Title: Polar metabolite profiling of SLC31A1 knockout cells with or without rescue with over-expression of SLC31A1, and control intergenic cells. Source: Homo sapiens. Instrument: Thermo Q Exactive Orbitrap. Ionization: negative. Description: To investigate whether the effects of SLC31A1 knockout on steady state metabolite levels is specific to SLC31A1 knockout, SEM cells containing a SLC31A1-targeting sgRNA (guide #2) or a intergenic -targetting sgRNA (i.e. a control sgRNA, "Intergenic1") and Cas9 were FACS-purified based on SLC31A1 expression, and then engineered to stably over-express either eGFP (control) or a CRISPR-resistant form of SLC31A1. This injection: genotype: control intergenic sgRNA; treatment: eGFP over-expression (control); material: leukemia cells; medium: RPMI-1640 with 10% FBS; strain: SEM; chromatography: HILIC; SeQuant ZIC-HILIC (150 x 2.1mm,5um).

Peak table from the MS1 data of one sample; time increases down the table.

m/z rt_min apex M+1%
291.016 11.61 6.5e5 -
319.011 11.61 3.9e5 -
232.924 11.61 3.5e5 -
452.037 11.61 3.2e5 -
394.992 11.61 3.1e5 -
183.013 11.61 2.6e5 -
427.940 11.61 2.6e5 -
391.933 11.63 5.7e5 22
368.977 11.63 3.1e5 23
453.033 11.64 1.2e6 25
96.977 11.64 1.0e6 -
222.972 11.64 8.5e5 -
72.993 11.64 6.2e5 -
206.030 11.64 5.8e5 -
200.949 11.64 5.1e5 -
303.916 11.64 5.0e5 -
156.923 11.64 4.7e5 -
154.996 11.64 4.3e5 -
112.999 11.64 3.8e5 -
234.955 11.64 3.6e5 -
358.938 11.64 3.4e5 -
792.934 11.64 2.8e5 -
300.949 11.67 1.6e6 -
245.994 11.67 7.1e5 -
262.025 11.67 4.3e5 -
137.036 11.67 3.7e5 -
172.918 11.67 3.7e5 -
198.004 11.67 2.6e5 -
178.982 11.69 1.4e6 -
261.966 11.69 1.4e6 9
177.986 11.69 4.1e5 -
299.953 11.69 4.0e5 -
378.927 11.69 2.9e5 9
135.025 11.69 2.9e5 -
261.963 11.71 4.8e5 25
145.014 11.72 8.1e5 -
316.981 11.72 5.2e5 -
230.030 11.72 2.7e5 -
135.035 11.72 2.6e5 -
418.976 11.74 3.5e5 17
272.883 11.75 3.5e6 -
116.928 11.75 3.0e6 -
161.009 11.75 2.0e6 -
458.903 11.75 1.2e6 17
195.906 11.75 1.1e6 -
245.030 11.75 1.0e6 -
273.883 11.75 6.3e5 -
340.999 11.75 5.3e5 -
192.911 11.75 4.3e5 -
350.861 11.75 3.5e5 24
200.986 11.75 3.2e5 -
279.036 11.75 2.8e5 -
465.982 11.75 2.6e5 -
196.903 11.75 2.6e5 -
494.891 11.77 2.3e6 23
235.046 11.77 2.7e5 -
87.009 11.78 2.0e6 -
95.980 11.78 1.5e6 -
157.014 11.78 8.2e5 -
265.056 11.78 6.3e5 -
205.035 11.78 6.0e5 -
197.977 11.78 5.1e5 -
170.009 11.78 4.3e5 -
791.941 11.78 3.9e5 -
232.924 11.78 2.9e5 -
258.921 11.78 2.8e5 -
295.917 11.78 2.6e5 -
298.912 11.79 5.2e5 -
309.046 11.79 4.5e5 18
219.014 11.80 3.1e6 8
201.004 11.80 3.0e6 11
329.964 11.80 1.6e6 -
85.029 11.80 6.3e5 -
253.982 11.80 5.8e5 -
168.981 11.80 5.5e5 -
113.024 11.80 4.4e5 -
189.004 11.80 3.5e5 -
343.031 11.80 3.3e5 -
294.831 11.80 2.7e5 -
251.986 11.82 2.9e6 -
390.982 11.82 1.6e6 14
312.008 11.82 1.3e6 -
359.975 11.83 1.9e6 -
408.938 11.83 7.7e5 16
438.948 11.83 6.6e5 18
190.982 11.83 6.2e5 -
389.985 11.83 4.1e5 -
154.004 11.83 3.6e5 -
174.988 11.83 2.8e5 -
232.010 11.83 2.6e5 -
336.951 11.83 2.6e5 -
363.938 11.85 5.6e5 12
88.988 11.86 3.4e6 -
364.021 11.86 2.8e6 -
394.031 11.86 1.8e6 -
393.948 11.86 4.7e5 -
321.027 11.88 6.8e5 6
99.009 11.88 1.6e6 -
186.934 11.88 1.3e6 -
293.032 11.88 1.2e6 -
175.005 11.88 9.6e5 -
166.975 11.88 6.2e5 -
424.042 11.88 6.1e5 -
340.982 11.88 4.4e5 -
140.980 11.88 4.4e5 -
154.996 11.88 3.7e5 -
275.021 11.88 3.0e5 -
353.053 11.88 2.9e5 -
142.944 11.88 2.9e5 -
292.036 11.88 2.8e5 -
425.038 11.90 2.0e6 14
303.916 11.90 6.8e5 -
100.988 11.91 3.1e6 -
396.046 11.91 1.7e6 -
198.934 11.91 1.5e6 -
241.916 11.91 6.8e5 -
220.993 11.91 6.1e5 -
193.035 11.91 6.1e5 -
197.996 11.91 4.4e5 -
161.026 11.91 4.2e5 -
370.992 11.91 3.2e5 -
455.049 11.91 3.2e5 -
351.019 11.91 3.0e5 -
323.043 11.93 8.8e5 -
381.029 11.93 5.1e5 19
280.960 11.94 8.9e5 -
290.997 11.94 4.6e5 -
427.054 11.94 4.2e5 -
143.015 11.94 4.2e5 -
303.999 11.94 3.9e5 -
308.072 11.94 2.7e5 -
228.996 11.94 2.7e5 -
228.944 11.94 2.6e5 -
304.996 11.96 1.4e6 12
617.152 11.96 9.8e5 19
588.075 11.96 5.1e5 23
305.069 11.96 4.0e5 23
358.938 11.96 3.9e5 -
611.145 11.96 1.7e6 26
388.949 11.96 7.8e5 21
203.000 11.96 4.7e5 -
158.009 11.96 4.1e5 -
349.022 11.96 3.8e5 -
246.990 11.98 2.6e6 12
333.927 11.98 6.9e5 -
205.016 11.99 1.6e6 -
232.015 11.99 1.2e6 -
221.938 11.99 1.1e6 -
310.971 11.99 1.1e6 -
263.021 11.99 1.0e6 -
245.994 11.99 8.8e5 -
204.020 11.99 5.1e5 -
215.000 11.99 4.9e5 -
149.954 11.99 4.4e5 -
245.010 11.99 3.7e5 -
334.022 11.99 3.5e5 -
262.025 11.99 2.9e5 -
88.991 12.02 1.2e6 -
300.914 12.02 1.1e6 -
88.991 12.02 1.1e6 -
131.999 12.02 1.0e6 -
128.968 12.02 9.3e5 -
114.984 12.02 6.9e5 -
510.957 12.02 5.6e5 -
292.960 12.02 5.1e5 -
88.966 12.02 3.8e5 -
186.969 12.02 3.6e5 -
200.952 12.02 3.4e5 -
320.991 12.04 2.9e5 -
204.979 12.04 2.7e6 4
376.894 12.04 2.5e6 18
299.916 12.04 1.8e6 25
264.946 12.04 1.2e6 -
110.970 12.04 1.2e6 -
192.961 12.04 1.1e6 -
200.965 12.04 9.9e5 -
226.932 12.04 9.1e5 -
203.983 12.04 6.9e5 -
188.913 12.04 5.6e5 -
212.969 12.04 3.2e5 -
202.941 12.04 3.1e5 -
422.039 12.04 2.8e5 10
110.025 12.04 2.8e5 -
150.951 12.04 2.7e5 -
281.961 12.06 1.1e6 -
332.007 12.06 4.7e5 -
209.976 12.07 2.5e6 -
100.934 12.07 2.2e6 -
243.895 12.07 2.0e6 -
594.926 12.07 1.9e6 29
155.915 12.07 1.4e6 -
234.025 12.07 1.1e6 -
115.921 12.07 7.2e5 -
271.938 12.07 6.6e5 -
616.906 12.07 6.2e5 -
261.006 12.07 4.7e5 -
191.965 12.07 3.6e5 -
162.041 12.07 3.4e5 -
88.993 12.07 3.3e5 -
380.975 12.07 3.2e5 -
236.969 12.07 3.1e5 -
263.950 12.07 2.6e5 -
290.947 12.09 1.2e6 -
251.961 12.10 3.1e6 22
138.988 12.10 9.0e5 -
283.996 12.10 7.2e5 -
99.926 12.10 7.1e5 -
365.931 12.10 5.4e5 -
211.971 12.10 4.2e5 -
261.073 12.10 3.9e5 -
313.950 12.10 3.8e5 -
173.926 12.10 3.0e5 -
153.990 12.10 3.0e5 -
101.934 12.10 2.8e5 -
366.927 12.12 2.0e6 19
269.943 12.12 1.4e6 -
348.916 12.12 1.2e6 15
272.936 12.12 3.8e5 -
347.920 12.12 3.3e5 -
289.949 12.12 1.7e6 20
402.995 12.12 1.4e6 16
369.048 12.12 1.3e6 15
314.946 12.12 8.1e5 17
198.954 12.12 7.7e5 -
352.041 12.12 5.9e5 21
392.924 12.12 5.8e5 14
588.934 12.12 5.2e5 30
304.924 12.12 4.6e5 21
398.967 12.12 4.1e5 5
522.941 12.12 4.0e5 -
493.947 12.12 4.0e5 26
292.887 12.12 3.1e5 -
276.988 12.12 3.0e5 -
137.991 12.12 2.9e5 -
78.959 12.12 2.9e5 -
105.019 12.15 2.8e6 -
442.017 12.15 1.5e6 15
111.020 12.15 5.6e5 -
392.904 12.15 4.8e5 27
350.041 12.18 1.3e6 -
333.027 12.18 5.7e5 6
272.919 12.18 5.1e5 -
194.941 12.18 3.8e5 -
368.052 12.18 3.6e5 -
252.960 12.18 3.6e5 -
287.004 12.18 3.2e5 -
526.911 12.18 3.0e5 23
331.993 12.18 2.9e5 -
196.885 12.20 2.3e6 -
171.910 12.20 1.4e6 -
138.970 12.20 7.7e5 -
197.977 12.20 6.4e5 -
134.895 12.20 6.1e5 -
302.966 12.20 5.9e5 -
153.990 12.20 4.5e5 -
103.004 12.20 3.9e5 -
492.933 12.22 3.4e6 16
231.014 12.22 1.0e6 14
193.035 12.23 8.0e5 -
245.971 12.23 4.5e5 -
345.927 12.23 4.3e5 -
98.956 12.23 3.8e5 -
174.937 12.23 3.6e5 -
170.993 12.23 3.6e5 -
279.036 12.23 3.5e5 -
196.923 12.23 3.4e5 -
340.999 12.23 3.3e5 -
118.942 12.23 3.2e5 -
130.023 12.23 2.8e5 -
294.831 12.23 2.8e5 -
251.867 12.23 2.6e5 -
252.915 12.26 6.7e5 -
216.909 12.26 4.7e5 -
290.967 12.26 4.0e5 -
293.997 12.29 1.9e6 -
85.029 12.29 9.9e5 -
153.990 12.29 5.1e5 -
117.997 12.29 4.4e5 -
191.010 12.29 4.2e5 -
138.988 12.29 3.0e5 -
338.989 12.30 2.3e6 -
494.891 12.30 1.7e6 -
371.975 12.31 2.8e6 -
450.948 12.31 1.1e6 21
186.004 12.31 8.5e5 -
184.955 12.31 5.3e5 -
142.014 12.31 5.3e5 -
175.024 12.31 4.4e5 -
221.030 12.31 3.1e5 -
790.938 12.34 1.3e6 34
177.004 12.34 1.3e6 -
257.981 12.34 1.1e6 14
197.996 12.34 5.5e5 -
154.003 12.34 5.1e5 -
427.940 12.34 3.4e5 -
191.012 12.34 3.2e5 -
394.992 12.34 2.8e5 -
204.051 12.34 2.6e5 -
198.004 12.37 3.0e5 -
402.011 12.39 3.2e5 -
216.981 12.39 2.8e5 -
105.019 12.42 2.8e6 -
251.469 12.42 2.4e6 18
205.035 12.42 8.3e5 -
107.999 12.42 7.8e5 -
387.970 12.42 5.2e5 -
137.036 12.42 4.6e5 -
154.003 12.42 4.5e5 -
368.999 12.42 4.3e5 13
252.468 12.42 3.4e5 -
389.967 12.42 3.3e5 -
260.475 12.42 3.3e5 -
291.036 12.42 2.6e5 -
521.957 12.44 5.6e5 26
207.014 12.45 2.6e6 -
503.946 12.45 1.6e6 31
358.955 12.45 6.5e5 -
280.978 12.45 6.4e5 -
495.892 12.45 5.0e5 -
198.004 12.45 3.6e5 -
297.883 12.45 3.1e5 -
525.926 12.45 2.9e5 33
604.070 12.47 4.4e5 20
310.988 12.47 3.3e6 9
163.025 12.47 2.2e6 -
388.966 12.47 2.1e6 -
249.025 12.47 1.7e6 15
309.992 12.47 1.0e6 -
248.041 12.47 9.0e5 -
197.977 12.47 8.5e5 -
153.990 12.47 6.4e5 -
233.030 12.50 4.1e5 -
337.041 12.53 2.2e6 11
80.965 12.53 1.3e6 -
215.020 12.53 1.3e6 9
321.046 12.53 3.2e5 -
213.999 12.53 2.6e5 -
116.983 12.56 3.0e6 -
201.003 12.56 3.3e5 -
113.024 12.56 3.2e5 -
304.079 12.57 4.6e5 22
88.988 12.58 2.9e6 -
195.906 12.61 2.3e6 10
95.980 12.61 1.5e6 -
307.031 12.61 3.1e5 -
192.911 12.66 7.7e5 -
196.903 12.66 6.5e5 -
96.985 12.66 3.3e5 -
197.970 12.66 2.8e5 -
154.003 12.69 6.8e5 -
270.889 12.69 5.2e5 -
351.860 12.69 4.2e5 -
154.993 12.69 4.1e5 -
277.020 12.69 2.7e5 -
154.004 12.72 8.2e5 -
295.885 12.72 5.0e5 -
229.959 12.72 4.2e5 -
461.904 12.72 3.0e5 -
235.009 12.72 2.8e5 -
105.019 12.74 2.3e6 -
273.883 12.74 1.8e6 -
350.861 12.74 1.3e6 -
96.977 12.74 1.0e6 -
153.990 12.74 9.1e5 -
288.917 12.74 5.0e5 20
108.004 12.77 2.8e6 6
198.986 12.77 9.5e5 -
183.004 12.77 5.6e5 -
295.917 12.77 4.3e5 -
139.015 12.77 3.6e5 -
226.018 12.77 3.2e5 -
123.009 12.77 2.6e5 -
458.903 12.79 2.9e6 18
152.989 12.80 1.9e6 -
154.965 12.80 1.6e6 -
136.994 12.80 1.4e6 -
274.880 12.80 8.4e5 -
219.968 12.80 6.8e5 -
125.995 12.80 5.3e5 -
289.020 12.80 5.0e5 -
95.980 12.83 1.7e6 -
151.994 12.83 1.2e6 -
213.981 12.83 9.8e5 -
154.996 12.83 9.4e5 -
122.991 12.83 8.8e5 -
246.992 12.83 8.3e5 -
135.986 12.83 7.0e5 -
198.004 12.83 3.1e5 -
153.946 12.83 2.8e5 -
197.977 12.85 1.3e6 -
125.007 12.85 1.3e6 -
156.001 12.85 5.0e5 -
388.945 12.85 4.0e5 -
168.984 12.85 3.6e5 -
154.006 12.85 3.4e5 -
219.014 12.88 9.9e5 -
125.002 12.88 8.8e5 -
110.991 12.88 7.2e5 -
138.986 12.88 3.1e5 -
201.004 12.88 2.9e5 -
